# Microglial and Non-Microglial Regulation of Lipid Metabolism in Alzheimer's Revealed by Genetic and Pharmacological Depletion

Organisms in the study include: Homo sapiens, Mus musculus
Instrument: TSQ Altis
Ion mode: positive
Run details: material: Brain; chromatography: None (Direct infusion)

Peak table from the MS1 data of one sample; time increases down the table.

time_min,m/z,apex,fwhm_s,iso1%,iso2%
0.05,556.8,4.8e5,7,-,-
0.07,517.4,3.3e5,2,-,-
0.07,632.5,2.9e5,4,-,-
0.08,578.6,3.6e5,10,-,-
0.08,527.5,3.3e5,5,-,-
0.08,515.9,3.0e5,5,-,-
0.08,716.8,3.8e5,10,-,-
0.08,663.0,3.3e5,10,-,-
0.08,699.6,3.2e5,8,-,-
0.08,698.6,2.9e5,5,-,-
0.09,600.3,3.6e5,16,-,-
0.10,508.8,5.6e5,8,-,-
0.10,833.7,4.5e5,7,-,-
0.10,613.1,3.8e5,12,-,-
0.10,640.6,3.8e5,15,-,-
0.10,612.1,3.2e5,9,-,-
0.10,929.0,3.0e5,3,-,-
0.11,760.5,2.5e6,2,61,-
0.11,914.6,3.6e5,17,-,-
0.12,544.9,4.2e5,9,-,-
0.12,648.7,4.0e5,5,-,-
0.12,549.2,4.0e5,18,-,-
0.12,705.0,3.9e5,3,-,-
0.12,650.2,3.7e5,17,-,-
0.12,535.4,3.6e5,15,-,-
0.12,517.2,3.3e5,17,-,-
0.12,545.9,3.1e5,5,-,-
0.12,709.6,3.0e5,6,-,-
0.12,703.9,3.0e5,12,-,-
0.13,711.4,1.1e6,14,-,-
0.13,904.5,5.2e5,18,-,-
0.13,752.1,4.9e5,7,-,-
0.13,881.6,4.3e5,17,-,-
0.13,882.5,4.1e5,7,-,-
0.13,631.5,4.0e5,4,-,-
0.13,616.9,3.6e5,8,-,-
0.13,719.1,3.3e5,8,-,-
0.13,875.4,3.2e5,4,-,-
0.13,577.9,3.2e5,8,-,-
0.13,608.2,3.1e5,18,-,-
0.13,911.2,2.9e5,3,-,-
0.13,838.2,5.8e5,6,-,-
0.13,774.0,5.4e5,3,-,-
0.13,734.1,4.7e5,7,-,-
0.13,519.6,3.6e5,5,-,-
0.13,655.2,3.4e5,7,-,-
0.13,890.7,3.3e5,6,-,-
0.13,962.1,3.1e5,7,-,-
0.13,618.3,3.1e5,17,-,-
0.13,875.8,3.1e5,18,-,-
0.13,598.2,3.0e5,5,-,-
0.13,864.5,3.0e5,9,-,-
0.13,646.1,2.9e5,10,-,-
0.14,880.5,4.6e5,16,-,-
0.14,883.0,4.3e5,3,-,-
0.14,827.4,3.9e5,18,-,-
0.14,665.9,3.7e5,16,-,-
0.14,968.0,3.4e5,5,-,-
0.14,593.0,3.0e5,6,-,-
0.14,664.7,2.9e5,10,-,-
0.15,512.3,7.7e5,5,-,-
0.15,559.3,5.1e5,13,-,-
0.15,904.2,4.3e5,7,-,-
0.15,661.5,4.0e5,11,-,-
0.15,663.9,3.9e5,7,-,-
0.15,510.2,3.8e5,12,-,-
0.15,522.1,3.4e5,17,-,-
0.15,630.0,3.0e5,16,-,-
0.16,636.1,5.9e5,6,-,-
0.16,546.8,4.8e5,3,-,-
0.16,808.1,3.4e5,5,-,-
0.16,805.1,3.4e5,7,-,-
0.16,853.4,3.4e5,7,-,-
0.16,913.6,3.3e5,15,-,-
0.16,534.0,3.2e5,17,-,-
0.16,845.3,3.2e5,10,-,-
0.16,674.8,3.1e5,6,-,-
0.16,862.7,3.1e5,14,-,-
0.16,906.1,3.0e5,16,-,-
0.17,606.5,6.3e5,4,-,-
0.17,574.6,4.2e5,4,-,-
0.17,910.4,4.0e5,15,-,-
0.17,507.6,3.8e5,12,-,-
0.17,745.2,3.8e5,5,-,-
0.17,874.7,3.8e5,4,-,-
0.17,560.1,3.1e5,4,-,-
0.17,937.0,3.0e5,13,-,-
0.17,847.6,3.0e5,4,-,-
0.17,621.6,2.9e5,13,-,-
0.18,897.4,4.5e5,11,-,-
0.18,688.7,3.5e5,13,-,-
0.18,628.2,3.0e5,13,-,-
0.18,879.2,2.9e5,9,-,-
0.18,753.9,6.8e5,11,-,-
0.18,903.6,5.8e5,15,-,-
0.18,802.6,5.3e5,13,-,-
0.18,839.2,4.0e5,5,-,-
0.18,869.1,3.5e5,10,80,-
0.18,896.8,3.4e5,14,-,-
0.18,772.8,3.2e5,5,-,-
0.18,625.6,3.1e5,4,-,-
0.19,666.5,5.2e5,5,64,-
0.19,779.6,4.9e5,7,-,-
0.19,810.7,4.5e5,5,-,-
0.19,704.4,4.1e5,10,-,-
0.19,665.4,3.9e5,8,-,-
0.19,806.9,3.8e5,5,-,-
0.19,641.7,3.8e5,14,-,-
0.19,936.1,3.7e5,9,-,-
0.19,633.7,3.7e5,8,-,-
0.19,642.3,3.6e5,10,-,-
0.19,655.5,3.5e5,10,-,-
0.19,729.4,3.3e5,17,-,-
0.19,706.9,3.2e5,11,-,-
0.19,714.9,3.2e5,7,-,-
0.19,629.1,3.2e5,13,-,-
0.19,672.2,3.1e5,11,-,-
0.19,915.2,3.1e5,9,-,-
0.19,691.1,3.0e5,6,-,-
0.19,718.7,3.0e5,5,-,-
0.19,864.2,2.9e5,10,-,-
0.20,511.9,6.3e5,8,-,-
0.20,710.4,4.7e5,17,-,-
0.20,516.3,3.9e5,3,-,-
0.20,567.4,3.8e5,7,-,-
0.20,586.2,3.6e5,12,-,-
0.20,502.9,3.5e5,10,-,-
0.20,592.6,3.4e5,11,-,-
0.20,577.5,3.2e5,6,-,-
0.20,977.9,3.2e5,8,-,-
0.20,672.9,2.9e5,9,-,-
0.21,723.4,7.2e5,10,-,-
0.21,725.4,5.2e5,13,-,-
0.21,596.3,5.1e5,17,-,-
0.21,636.5,4.3e5,4,-,-
0.21,746.0,4.2e5,4,-,-
0.21,823.6,3.6e5,11,-,-
0.21,872.5,3.4e5,12,-,-
0.21,867.9,3.2e5,14,-,-
0.21,877.3,3.1e5,16,-,-
0.21,948.7,3.1e5,15,83,-
0.21,750.9,3.1e5,4,-,-
0.21,640.0,3.0e5,15,-,-
0.21,542.3,2.9e5,4,-,-
0.22,749.0,3.4e5,7,-,-
0.22,619.7,3.3e5,6,-,-
0.22,590.7,3.3e5,5,-,-
0.22,870.6,3.2e5,8,-,-
0.22,953.8,3.2e5,7,-,-
0.22,544.2,3.1e5,6,-,-
0.22,884.4,3.1e5,9,-,-
0.23,651.3,1.5e6,14,54,-
0.23,702.4,5.1e5,16,-,-
0.23,778.2,4.2e5,13,-,-
0.23,705.9,4.0e5,7,-,-
0.23,967.5,3.9e5,17,83,-
0.23,759.0,3.7e5,6,-,-
0.23,880.2,3.7e5,9,-,-
0.23,638.5,3.5e5,11,-,-
0.23,828.0,3.3e5,6,-,-
0.23,661.0,3.3e5,10,-,-
0.23,997.2,3.2e5,8,-,-
0.23,629.5,3.2e5,5,-,-
0.23,624.2,2.9e5,14,-,-
0.23,554.8,2.9e5,6,-,-
0.23,738.5,1.7e6,14,-,-
0.23,737.4,1.5e6,15,-,-
0.23,776.7,6.5e5,4,-,-
0.23,745.7,5.5e5,8,-,-
0.23,833.6,4.4e5,7,-,-
0.23,744.6,4.2e5,10,-,-
0.23,631.7,4.1e5,6,-,-
0.23,890.5,3.8e5,8,-,-
0.23,923.0,3.7e5,3,-,-
0.23,648.7,3.4e5,7,-,-
0.23,650.5,3.3e5,6,-,-
0.23,829.6,3.2e5,10,-,-
0.23,924.6,3.2e5,8,-,-
0.23,666.8,3.1e5,3,-,-
0.23,927.9,3.1e5,11,-,-
0.23,956.6,3.1e5,7,-,-
0.23,916.2,3.0e5,6,-,-
0.24,803.8,4.6e5,4,-,-
0.24,895.3,3.9e5,8,-,-
0.24,572.5,3.6e5,6,-,-
0.25,809.7,4.5e5,7,-,-
0.25,660.0,3.6e5,9,-,-
0.25,845.5,3.5e5,9,-,-
0.25,847.8,3.4e5,8,-,-
0.25,688.4,3.2e5,14,-,-
0.25,603.8,3.0e5,11,-,-
0.25,709.3,3.0e5,9,-,-
0.26,903.3,6.4e5,5,-,-
0.26,730.4,5.8e5,7,-,-
0.26,736.9,5.0e5,5,-,-
0.26,728.5,4.7e5,4,-,-
0.26,749.3,4.6e5,16,-,-
0.26,844.5,4.1e5,10,-,-
0.26,708.5,3.8e5,12,-,-
0.26,609.2,3.6e5,11,-,-
